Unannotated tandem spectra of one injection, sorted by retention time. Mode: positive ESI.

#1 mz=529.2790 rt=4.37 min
229.1544[100];230.1519[17];273.1328[15];230.1217[14];116.0727[10];206.0623[10];283.1125[9];271.1489[8];231.1194[7];301.1316[7];257.1494[7];127.0842[6];240.1169[6];169.1264[5]

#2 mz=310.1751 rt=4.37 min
192.0721[100];193.0988[93];265.1740[70];250.1565[62];264.1639[52];293.1551[49];291.1877[48];275.1915[41];165.0774[39];269.0199[39];204.1202[34];213.0870[33];235.1234[32];193.0680[32]

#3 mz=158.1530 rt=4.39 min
158.1525[100];158.0618[16];158.0372[15];158.2976[5]

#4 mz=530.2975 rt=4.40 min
229.1515[100];530.2984[39];235.1165[26];230.1586[22];398.1971[22];376.2106[21];286.0034[20];174.1325[20];242.1434[19];410.2726[18];116.0677[18];285.1435[18];102.0478[17];244.1342[17]

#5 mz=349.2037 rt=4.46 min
229.1517[100];231.1201[58];259.1172[49];183.1469[28];155.1108[18];86.0965[17];260.1172[15];342.2367[14];232.0974[11];166.0905[10];232.1658[10];119.0907[10];328.1828[10];245.1752[9]

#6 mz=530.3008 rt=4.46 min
229.1545[100];530.3053[88];284.1377[39];156.0841[31];227.1195[31];247.1242[30];167.1278[29];255.1140[29];205.0570[28];237.1284[26];230.1463[25];342.1441[24];528.2977[22];265.1279[22]

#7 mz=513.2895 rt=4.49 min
245.1166[100];229.1593[43];215.1394[31];116.0676[27];199.1427[26];298.1079[25];342.1792[25];246.1274[19];465.2953[18];270.1221[18];223.1870[17];254.0586[15];283.1132[15];171.1569[14]

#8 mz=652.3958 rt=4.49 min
326.2103[100];229.1546[73];326.1552[59];244.1296[57];245.1152[44];440.2520[44];298.1523[43];327.2100[33];652.3962[30];440.2112[29];230.1104[28];116.0708[25];286.1779[23];116.0392[22]

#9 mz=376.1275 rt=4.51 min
376.1274[100];330.1165[60];213.0686[19];167.0541[16];312.1057[13];331.1266[13];230.1069[13];243.2111[12];260.1002[11];215.0860[11];147.0500[10];185.0742[10];335.0666[9];185.0601[9]

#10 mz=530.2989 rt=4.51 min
229.1568[100];458.1805[22];296.1006[22];155.0718[20];207.0982[20];250.1793[19];299.1318[18];355.0933[18];233.1714[18];254.1534[18];255.1110[18];528.2180[18];397.1885[17];310.1697[17]

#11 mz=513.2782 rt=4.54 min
245.1127[100];295.1640[23];171.1457[17];217.1391[15];246.1233[15];167.1146[14];169.1375[13];392.2097[13];342.1701[12];455.2669[10];455.2267[10];472.2939[10];116.0708[9];209.0946[9]

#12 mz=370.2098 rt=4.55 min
229.1521[100];301.1283[60];273.1325[52];230.1570[19];302.1305[16];206.0570[15];274.1388[12];211.1441[11];183.1484[8];274.1109[8];132.1016[6];178.0607[5];185.1412[4];229.0864[3]

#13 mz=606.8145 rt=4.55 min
230.1125[100];337.2191[34];344.1765[34];583.3210[26];375.1940[22];136.0751[22];213.0869[21];365.2097[19];236.0654[17];231.1165[17];252.1315[16];158.0974[15];314.2157[15];118.0899[15]

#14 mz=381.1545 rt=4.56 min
381.1547[100];245.1278[39];118.0893[31];227.1047[25];218.1366[25];157.1035[23];217.1324[23];144.0137[23];157.0275[22];231.1300[22];211.1287[22];228.1154[21];239.1221[20];301.1190[19]

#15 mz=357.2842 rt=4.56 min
183.1739[100];273.1232[64];158.0969[60];154.1523[53];301.0620[52];130.1264[48];172.1008[44];324.2136[43];267.0952[43];355.0845[40];246.1516[38];245.0864[36];340.2638[34];341.2706[33]

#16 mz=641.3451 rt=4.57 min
344.1793[100];227.1012[27];345.1865[22];199.1084[17];229.1188[12];583.3285[10];342.1816[10];326.1660[9];245.1270[9];328.1933[7];310.1911[6];229.1472[6];356.1844[6];338.1812[6]

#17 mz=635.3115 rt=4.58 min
357.1759[100];520.2440[90];358.1911[59];229.1540[58];521.2446[56];635.3085[56];230.1119[55];233.1304[47];377.1900[39];116.0689[31];192.1685[28];360.1797[26];521.2864[26];140.0673[24]

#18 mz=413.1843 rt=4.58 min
280.1487[100];308.1390[37];195.1265[24];229.1448[24];314.2056[22];309.1498[21];411.2610[21];213.0661[20];212.0714[17];166.0964[17];215.1443[15];235.0940[14];369.0809[14];338.1057[14]

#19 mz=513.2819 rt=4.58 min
245.1128[100];229.1526[59];246.1099[37];195.1106[29];213.1598[25];252.1615[24];471.2487[23];292.1196[22];214.1370[21];352.1756[20];469.1224[19];186.0342[19];342.1747[19];308.1219[18]

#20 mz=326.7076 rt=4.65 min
244.1318[100];185.1636[66];169.1303[29];310.2175[27];170.1231[24];186.1752[22];225.1684[21];325.1098[20];183.0903[16];171.1008[16];183.1353[15];213.1565[15];304.1004[14];207.1389[13]

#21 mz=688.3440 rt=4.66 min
326.2062[100];335.1540[80];573.2849[62];183.1484[47];211.1456[46];363.1443[46];240.0782[46];268.0662[34];336.1556[26];460.1969[23];229.1610[22];364.1565[22];327.2033[22];288.1143[17]

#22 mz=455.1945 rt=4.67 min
280.1458[100];308.1413[79];455.1908[30];309.1351[29];198.1001[23];281.1379[16];115.0393[12];214.0811[12];116.0741[12];239.1058[12];308.0653[12];296.1249[11];297.0989[11];195.0516[11]

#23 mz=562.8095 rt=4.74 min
344.1841[100];295.1568[31];199.1465[30];229.1563[22];326.1814[21];296.1718[20];342.1884[19];464.2610[19];196.1204[18];454.2590[17];118.0910[17];245.1267[17];102.0593[17];217.0867[16]

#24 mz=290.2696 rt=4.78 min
290.2720[100];242.2444[41];110.0717[13];243.2231[12];116.0749[12];211.2327[11];242.1865[11];231.0812[11];274.9604[9];179.1424[7];153.0874[4]

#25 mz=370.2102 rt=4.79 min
229.1536[100];273.1348[54];301.1281[26];230.1520[14];183.1476[10];188.0448[9];302.1265[8];231.1212[7];274.1389[6];206.0511[6];211.1477[5];86.0940[5];273.0939[4];207.0594[3]

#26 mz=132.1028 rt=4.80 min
132.1014[100];86.0947[23]

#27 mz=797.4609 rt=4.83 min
797.4688[100];441.3695[67];423.3672[51];442.3770[48];229.1576[34];423.2313[30];530.1997[30];109.0919[28];321.0625[28];409.1246[28];443.3741[28];365.3165[27];617.4003[27];599.3925[26]

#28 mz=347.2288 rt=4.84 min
200.1667[100];202.1714[14];223.1520[11];330.1266[10];314.2573[10];219.0951[9];86.1008[8];154.1614[8];116.0713[8];99.0690[8];229.1545[7];201.1824[7];194.1176[7];172.1675[6]

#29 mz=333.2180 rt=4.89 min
220.1336[100];333.2214[57];280.2163[16];175.1152[13];201.1130[13];174.1299[12];235.1608[12];221.1354[12];245.0910[10];298.2398[9];279.2433[8];292.1944[8];109.0939[6];276.2343[4]

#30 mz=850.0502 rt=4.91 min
808.0062[100];850.0453[70];809.0092[25];543.9709[13];807.8947[11];230.1186[9];749.3449[8];410.0765[7];246.9369[7];229.1447[7];663.2646[7];675.9748[7];675.9435[6];389.9586[6]

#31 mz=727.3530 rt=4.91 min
374.1598[100];326.2050[98];307.0819[70];261.0757[52];211.1454[51];612.2939[50];727.3491[50];183.1504[45];327.2085[27];289.0725[24];499.2081[23];402.1126[19];229.1470[18];344.1774[18]

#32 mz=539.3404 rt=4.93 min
215.1386[100];539.3422[23];326.2038[20];200.1276[17];262.1322[17];505.2691[14];292.0962[13];248.9958[12];232.1391[12];216.1269[12];267.1118[12];223.1093[11];288.1248[11];247.9359[10]

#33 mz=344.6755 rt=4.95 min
116.0725[100];335.1504[64];268.0711[26];183.1469[13];336.1527[12];250.0609[11];211.1479[9];267.0873[6];337.1616[5];269.0764[5];118.0768[5];105.0385[5];116.0455[4];117.0718[4]

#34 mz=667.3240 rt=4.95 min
292.1086[100];264.1138[47];293.1163[25];213.0680[7];265.1139[6];292.0505[5];294.1148[5];292.0129[3];195.0504[2];185.0700[2];360.1962[2]

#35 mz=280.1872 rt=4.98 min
86.0993[100];263.1752[82];147.1237[79];271.1046[74];233.0855[56];205.7741[27];234.1447[26]

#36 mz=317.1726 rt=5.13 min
317.1761[100];229.1574[13];120.0771[12];171.0720[11];275.1331[11];213.1391[10];173.1352[10];108.0455[10];298.2810[9];132.1026[8];281.1509[8];241.1682[5];262.1597[5]

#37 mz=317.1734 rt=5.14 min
317.1714[100];86.0949[15];203.1099[14];243.0640[12];272.9238[12];301.1657[12];181.0963[12];309.6807[8];315.2299[8];258.1953[8];299.1902[8];233.1881[7]

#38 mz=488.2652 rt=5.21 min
119.0897[100];415.2061[66];281.1408[32];416.2197[30];120.0790[23];119.0545[21];383.1280[20];415.1728[19];295.1181[19];474.2994[18];486.1876[18];183.1475[16];424.1308[15];229.1670[14]

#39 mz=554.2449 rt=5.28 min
326.0926[100];298.1020[62];230.1171[53];250.1007[26];229.1638[23];327.1014[22];185.0796[19];326.0495[18];116.0504[17];245.1379[17];243.1510[16];165.0676[16];155.0809[15];148.0087[14]

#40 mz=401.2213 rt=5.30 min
229.1538[100];335.1517[23];363.1477[13];183.1493[10];336.1592[10];269.0755[9];132.1057[9];268.0759[6];230.1609[5];229.1143[4];279.0920[4];250.0547[4];399.2246[4];183.1112[4]

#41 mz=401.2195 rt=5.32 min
229.1535[100];335.1414[29];268.0727[24];364.1491[18];363.1525[17];183.1498[13];204.0582[11];269.0557[9];336.1614[8];250.0256[8];268.0342[7];308.1445[7];98.0973[7];371.2039[6]

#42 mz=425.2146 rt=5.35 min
280.1418[100];266.1272[44];308.1336[36];167.0614[25];294.1225[22];185.0742[15];267.1119[15];309.1541[12];215.1426[12];160.1098[11];281.1485[11];195.0540[11];287.0173[11];186.0704[11]

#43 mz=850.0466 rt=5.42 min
807.9944[100];850.0534[41];809.0247[24];245.9355[17];807.9063[17];675.9676[16];543.9716[15];831.3582[13];523.9694[12];288.0207[12];185.9449[12];639.3168[12];808.9670[11];197.1357[11]

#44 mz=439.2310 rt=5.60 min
280.1439[100];308.1367[76];439.2329[55];185.0730[30];167.0604[27];281.1450[25];262.1370[20];212.9923[13];212.0816[11];437.1986[11];116.0751[10];282.1558[10];425.3098[10];211.1259[10]

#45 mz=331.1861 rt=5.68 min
331.1848[100];213.1701[17];276.1534[15];271.0978[13];308.0505[13];286.2375[10];230.1634[9];238.0487[9];294.2296[9]

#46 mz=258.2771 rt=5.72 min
258.2793[100];198.0949[11];240.2625[10];197.1292[7];220.2104[6]

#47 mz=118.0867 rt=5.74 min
118.0866[100];118.0518[11];118.2205[4]

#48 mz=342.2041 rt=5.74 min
342.2091[100];340.0580[58];229.1564[46];255.2402[26];319.0525[26];270.0967[25];243.1179[24];197.1368[22];245.1309[22];340.2687[22];299.1584[20];303.1084[20];312.1746[19];194.0875[16]

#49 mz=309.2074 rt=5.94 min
221.1212[100];277.1829[92];239.1290[53];115.0403[47];203.1152[25];268.0625[24];222.1137[23];253.1102[23];221.0835[22];235.1385[22];254.1554[21];303.0632[21];175.1120[21];305.0917[20]

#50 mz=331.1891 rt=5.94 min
289.1933[100];273.2620[96];152.0583[76];316.1798[73];249.2243[64];209.1348[59];315.1442[56];252.9357[14]

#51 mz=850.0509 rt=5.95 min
808.0037[100];850.0517[24];809.0126[22];675.9785[17];441.9962[8];299.9366[7];429.9478[7];808.8792[7];583.9861[6];810.0167[6];439.7137[5];106.9657[5];291.1968[5];441.1071[4]

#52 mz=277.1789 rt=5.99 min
221.1202[100];203.1030[51];161.0988[45];165.0481[33];175.1138[26];204.0923[18];248.8916[18];176.0967[17];184.1293[16];233.1295[14];219.1164[14];157.0969[13];159.1127[13];179.1181[13]

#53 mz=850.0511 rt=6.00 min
808.0057[100];850.0574[29];809.0118[22];675.9824[20];563.9650[12];451.8861[11];807.9178[9];411.9188[9];359.9373[8];366.1089[8];808.9360[8];575.9315[8];451.9609[8];638.9188[8]

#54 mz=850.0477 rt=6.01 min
808.0014[100];850.0385[61];675.9822[20];808.9974[16];319.9398[14];807.8879[10];229.1669[8];655.9566[8];224.1106[8];678.0015[7];569.1669[7];351.1636[6];816.0537[6];436.9513[6]

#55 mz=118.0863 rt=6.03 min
118.0860[100];117.9938[16];118.1339[7]

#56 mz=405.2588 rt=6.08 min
405.2547[100];259.1580[6];293.1147[4];402.1076[3]

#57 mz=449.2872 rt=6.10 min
443.0125[100];241.0490[80];447.0879[80];214.1525[78];353.1684[71];447.3117[65];195.1463[51];284.9014[47]

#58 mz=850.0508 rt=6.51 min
808.0054[100];850.0529[39];299.9258[24];676.0101[14];236.9502[14];808.9921[13];245.9393[10];675.9454[9];563.9390[9];807.6680[9];246.8776[9];813.0222[8];676.9831[8];695.9193[8]

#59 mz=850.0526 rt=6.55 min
807.9863[100];850.0415[29];675.9765[21];809.0020[16];431.9438[15];185.9498[11];359.9515[8];227.9012[8];655.9700[8];251.1206[8];204.0925[7];216.9492[7];269.9368[7];365.1390[7]

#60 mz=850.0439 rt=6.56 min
808.0038[100];850.0479[30];809.0295[18];359.9454[17];523.9826[13];675.9658[12];369.9816[11];254.8840[11];460.9535[11];329.9809[11];750.2308[10];455.6888[10];675.2083[10];230.9237[9]

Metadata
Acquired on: maXis
Study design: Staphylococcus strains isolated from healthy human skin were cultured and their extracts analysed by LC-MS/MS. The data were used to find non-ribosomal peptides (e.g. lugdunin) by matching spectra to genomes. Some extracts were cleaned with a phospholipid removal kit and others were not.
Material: bacterial culture supernatant extract
Run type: medium control
Extract: methanol
Medium: Tryptic Soy Broth
Setting: healthy human skin isolate
Title: Staphylococcus healthy skin isolates
